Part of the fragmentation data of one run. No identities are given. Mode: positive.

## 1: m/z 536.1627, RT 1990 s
strong (>30%): 299.060 281.050 149.044 415.035
medium (5-30%): 344.975 359.027 167.054 221.083 223.062 341.016 326.964
weak (<5%): 239.093 225.041 147.065

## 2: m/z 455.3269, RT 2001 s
strong (>30%): 199.013 163.018
medium (5-30%): 437.365 145.109 410.334 395.242
weak (<5%): 121.093 413.290 438.333 420.328

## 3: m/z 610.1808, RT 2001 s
strong (>30%): 285.008 355.068 221.083 149.044 299.060
medium (5-30%): 281.050 400.982 239.093 418.994 344.975 266.997 167.055 225.041 415.034

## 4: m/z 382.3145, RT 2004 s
strong (>30%): 103.111 337.316 364.326 175.102
medium (5-30%): 365.339 319.303 322.090 346.227
weak (<5%): 210.113 327.141 325.199

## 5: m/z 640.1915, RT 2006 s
strong (>30%): 281.022 297.078 371.059 583.339 355.080 595.327 594.709 299.023
medium (5-30%): 582.208 535.156 576.764 584.251 621.875 445.034

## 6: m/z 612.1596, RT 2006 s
strong (>30%): 357.066 355.068 356.069
medium (5-30%): 285.009 221.083 299.060 287.005 149.044 281.049 223.080 301.057 402.982 417.031 239.093

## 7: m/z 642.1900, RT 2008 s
strong (>30%): 624.518 597.386 299.034 357.065 281.012 373.137 283.002 297.000 596.776 579.518 355.089 371.076 623.430 356.097

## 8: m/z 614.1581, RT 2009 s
strong (>30%): 597.280 373.041 299.020 596.483 357.035
medium (5-30%): 280.997 283.018 355.087 297.047 371.157 356.106 359.036 372.121 298.125

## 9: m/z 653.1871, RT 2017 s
strong (>30%): 447.205 597.242 634.854 635.597 391.161 636.646
medium (5-30%): 468.481 184.083 644.424 267.179 607.744 353.217 590.636 595.498

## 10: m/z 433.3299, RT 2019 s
strong (>30%): 293.202 307.212 320.942 275.146 322.981 141.111 289.167 126.982 415.382
medium (5-30%): 149.037 388.356 377.223 345.224 319.002

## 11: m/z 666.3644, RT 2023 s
strong (>30%): 621.307 509.182
medium (5-30%): 565.245 335.175 279.113 453.121 433.152 271.204
weak (<5%): 215.142 223.051

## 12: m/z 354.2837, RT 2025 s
strong (>30%): 103.048 175.038 337.211
medium (5-30%): 267.002 336.378

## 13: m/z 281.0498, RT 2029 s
strong (>30%): 263.239
medium (5-30%): 245.178 221.108 264.305 235.292 123.163 151.097 147.131 262.128
weak (<5%): 207.152 169.153 223.153 239.297 197.223

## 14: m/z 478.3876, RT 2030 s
strong (>30%): 419.852 100.112 149.023 97.065 115.074 229.163 309.276 260.003 337.081 159.819 401.823 212.081 205.926 228.014

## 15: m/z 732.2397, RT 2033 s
strong (>30%): 183.930
medium (5-30%): 447.089 431.112 669.204 445.098 357.051 590.618 446.091 355.050 429.145 373.050 715.554 371.009 372.055

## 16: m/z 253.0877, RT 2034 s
strong (>30%): 235.186 211.009 195.024
medium (5-30%): 217.157 193.118 197.161 207.243 169.074 236.146 165.140 175.023 141.006 177.229 137.114

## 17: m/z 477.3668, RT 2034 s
strong (>30%): 441.330 206.861 123.041 145.100 284.180 100.111 309.190 419.293 340.102 234.841 383.798 143.031 160.893 120.005

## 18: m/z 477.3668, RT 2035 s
strong (>30%): 432.331 459.363
medium (5-30%): 441.384 419.373 431.388 460.246 417.057 403.235 445.304
weak (<5%): 421.480 414.347 307.306 373.421 341.420

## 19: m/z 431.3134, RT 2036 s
strong (>30%): 98.984
medium (5-30%): 208.952 361.024 149.022 343.014 210.949 149.044
weak (<5%): 360.026

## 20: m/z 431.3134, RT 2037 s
strong (>30%): 320.916 342.991 125.061 318.880 289.122 307.154 272.990
medium (5-30%): 141.012 237.008 413.281 342.077 139.137 341.029 291.192

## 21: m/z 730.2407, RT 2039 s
strong (>30%): 184.072
medium (5-30%): 589.479 195.003 355.068 277.215 661.425 203.972
weak (<5%): 151.111 383.947 646.862 106.863 477.886 210.783 485.938

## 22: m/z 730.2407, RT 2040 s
strong (>30%): 445.126 429.127 589.549 355.067 371.143 667.101
medium (5-30%): 281.034 519.304 223.023 297.007 184.012 712.556 670.467 632.597

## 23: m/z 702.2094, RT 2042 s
strong (>30%): 684.671 445.169 429.094 355.042 683.651 371.117 667.053 184.093
medium (5-30%): 685.615 517.493 641.576 644.552 297.126 364.393

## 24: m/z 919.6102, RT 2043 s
strong (>30%): 901.595 734.772 832.669 770.669
medium (5-30%): 856.531 759.470 809.181 859.844 634.300 845.539 831.181 669.344 537.630 902.632

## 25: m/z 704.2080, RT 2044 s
strong (>30%): 184.061 686.629
medium (5-30%): 606.456 563.536 669.259 685.805 687.553 373.149 371.201 366.058 185.047 643.547 519.555 557.322

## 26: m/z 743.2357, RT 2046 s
strong (>30%): 433.230 431.214
medium (5-30%): 313.272 311.256 219.173 184.072 195.002 415.218 220.176 405.196 120.966 459.247 413.205 176.991

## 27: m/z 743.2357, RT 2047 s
strong (>30%): 433.252 725.443 431.286
medium (5-30%): 525.372 683.585 415.201 405.208 645.599 684.601 524.260 602.612 459.334 220.145
weak (<5%): 698.653

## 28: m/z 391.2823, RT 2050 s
strong (>30%): 279.106 148.954 113.082
medium (5-30%): 166.971 261.113 373.324

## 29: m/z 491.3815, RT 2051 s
strong (>30%): 473.434
medium (5-30%): 446.418 403.012 417.238 433.360 431.326 455.325 474.380 428.216 449.228 415.363 403.974 270.266 263.170

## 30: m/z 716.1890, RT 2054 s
strong (>30%): 653.110
medium (5-30%): 505.111 637.090 371.122 698.440 489.177
weak (<5%): 355.057 357.041 654.089 671.272 431.099 415.063

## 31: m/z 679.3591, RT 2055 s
strong (>30%): 661.586 634.624 619.618 494.496 662.602 621.456 660.711
medium (5-30%): 618.770 184.034 623.457 617.523 491.395 591.499 616.743

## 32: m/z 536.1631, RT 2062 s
strong (>30%): 299.060 281.050 149.044 415.035
medium (5-30%): 344.975 359.027 167.054 221.083 341.016 223.062 239.093 326.964
weak (<5%): 147.065 225.042

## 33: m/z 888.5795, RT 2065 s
strong (>30%): 870.640 703.736 800.669 801.638 455.380
medium (5-30%): 829.772 456.347 857.734 844.784 805.473 830.682 871.675 685.767 828.538

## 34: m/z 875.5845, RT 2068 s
strong (>30%): 690.670 790.582 857.680 815.583 788.661 789.549 770.628
medium (5-30%): 830.669 619.715 817.676 552.461 648.565 524.240 362.168

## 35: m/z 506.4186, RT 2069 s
strong (>30%): 461.325
medium (5-30%): 488.421 155.137 489.350 443.346 419.272 462.202 490.165 281.093
weak (<5%): 289.190 425.282 446.169 448.396 407.243

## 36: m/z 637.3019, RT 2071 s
strong (>30%): 581.239 525.177
medium (5-30%): 393.085 637.300 337.022 469.116

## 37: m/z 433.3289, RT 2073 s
strong (>30%): 275.077 127.037 141.049 293.139 289.036 307.122 85.119
medium (5-30%): 99.088 148.953 320.971 166.922
weak (<5%): 322.964

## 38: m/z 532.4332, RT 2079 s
strong (>30%): 433.327 487.271 515.337 514.457
medium (5-30%): 431.242 469.354 472.652 474.455 195.209 497.414 451.235 458.357 459.486 473.468

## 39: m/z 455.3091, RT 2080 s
strong (>30%): 315.123 329.145 437.376 199.024 410.304
medium (5-30%): 395.259 438.422 163.073 419.282 325.255 396.474 397.321 409.221 170.978

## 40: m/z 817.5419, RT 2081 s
strong (>30%): 184.072 505.229 433.230
medium (5-30%): 195.002 487.219 313.272 415.218 219.173 185.076 176.991 573.480 385.272 645.482 163.111

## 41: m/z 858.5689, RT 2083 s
strong (>30%): 673.587 771.581
medium (5-30%): 840.719 651.680 760.698 672.729 798.994 208.059 826.657 770.612
weak (<5%): 802.782 341.328 799.714

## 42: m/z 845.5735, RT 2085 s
strong (>30%): 219.173 184.072
medium (5-30%): 506.233 507.235 346.175 217.158 505.234 120.965 185.075 260.163 340.292
weak (<5%): 664.864 163.109 179.105

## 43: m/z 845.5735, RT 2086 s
strong (>30%): 564.387 632.415 219.125
medium (5-30%): 346.260 660.725 827.599 688.441 507.310 217.209 576.363 506.345 631.563 505.315 782.687

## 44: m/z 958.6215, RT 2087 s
strong (>30%): 940.799 800.633 899.215 839.754 898.249 826.784 873.583 327.877
medium (5-30%): 623.583 917.155 882.963 796.689 894.634 504.436

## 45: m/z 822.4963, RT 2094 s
strong (>30%): 219.173 368.156 325.151 586.322 822.499 184.072 164.006 386.167
medium (5-30%): 282.145 241.155 601.345 604.332 370.172 245.150

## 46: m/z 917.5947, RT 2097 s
strong (>30%): 899.675 770.638 857.560 900.709 561.338 854.648
medium (5-30%): 714.525 788.599 882.496 831.436 845.074 611.496 841.710 648.389

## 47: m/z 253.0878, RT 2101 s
strong (>30%): 235.149 210.997 195.016
medium (5-30%): 217.224 193.053 207.254 197.140 169.009 225.228 236.064
weak (<5%): 211.974 175.052 125.151 196.179

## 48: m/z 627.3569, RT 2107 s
strong (>30%): 341.337 195.021
medium (5-30%): 609.635 567.441 608.664 610.483 569.412 371.185
weak (<5%): 582.698 434.483 314.373 495.460 591.409 446.450

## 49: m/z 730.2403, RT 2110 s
strong (>30%): 429.057 445.133 371.102 667.120 355.066 712.562 589.474
medium (5-30%): 184.055 223.077 670.591 632.643 686.521 545.500 206.977

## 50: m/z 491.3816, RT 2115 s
strong (>30%): 446.446 473.327
medium (5-30%): 445.520 402.988 431.380 417.288 435.390 433.192 351.436 415.320 403.855
weak (<5%): 392.306 428.304 317.300

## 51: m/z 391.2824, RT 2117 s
strong (>30%): 279.089 148.957 113.056
medium (5-30%): 261.007 166.952 71.078 373.339

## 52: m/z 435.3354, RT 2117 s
strong (>30%): 98.984
medium (5-30%): 210.949 149.022 150.026 109.101 208.952
weak (<5%): 212.948 151.027

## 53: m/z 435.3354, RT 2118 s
strong (>30%): 291.117 290.124 277.092 141.104 417.329 126.993 276.120 128.016 142.066 322.925 85.075 289.096 309.105 295.127

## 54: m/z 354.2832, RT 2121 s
strong (>30%): 103.061 175.072 337.251
medium (5-30%): 336.378
weak (<5%): 267.074

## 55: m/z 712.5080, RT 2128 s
strong (>30%): 576.555 413.224 523.380 694.515 695.651 649.558 631.426
medium (5-30%): 211.018 698.037 455.366 667.239 527.550 493.484 540.582

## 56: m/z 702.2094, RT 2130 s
strong (>30%): 684.597 184.038 683.641 364.280 517.558 667.054 685.531
medium (5-30%): 584.497 597.135 614.395 642.582 639.430 604.565 641.656

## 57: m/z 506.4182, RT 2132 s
strong (>30%): 461.327 488.349
medium (5-30%): 443.311 155.184 419.336 489.401 446.420
weak (<5%): 490.087 470.414 283.099 251.273 498.195 425.317 123.023

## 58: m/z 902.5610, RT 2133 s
strong (>30%): 815.633 717.672 884.312 740.520 603.642 885.707 884.944 469.389 842.531 866.739 817.628 844.627 756.751 470.459

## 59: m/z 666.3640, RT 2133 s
strong (>30%): 621.307 509.182
medium (5-30%): 279.113 565.244 335.175 453.120 433.151 271.204 223.050
weak (<5%): 215.142

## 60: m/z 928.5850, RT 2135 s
strong (>30%): 286.989
medium (5-30%): 287.992
weak (<5%): 304.999

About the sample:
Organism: Mus musculus
Instrument: LTQ Orbitrap Velos Pro
Method: lipidomics LC-MS/MS positive mode, LTQ Orbitrap Velos Pro
Time: 2 days
Material: lung
Project: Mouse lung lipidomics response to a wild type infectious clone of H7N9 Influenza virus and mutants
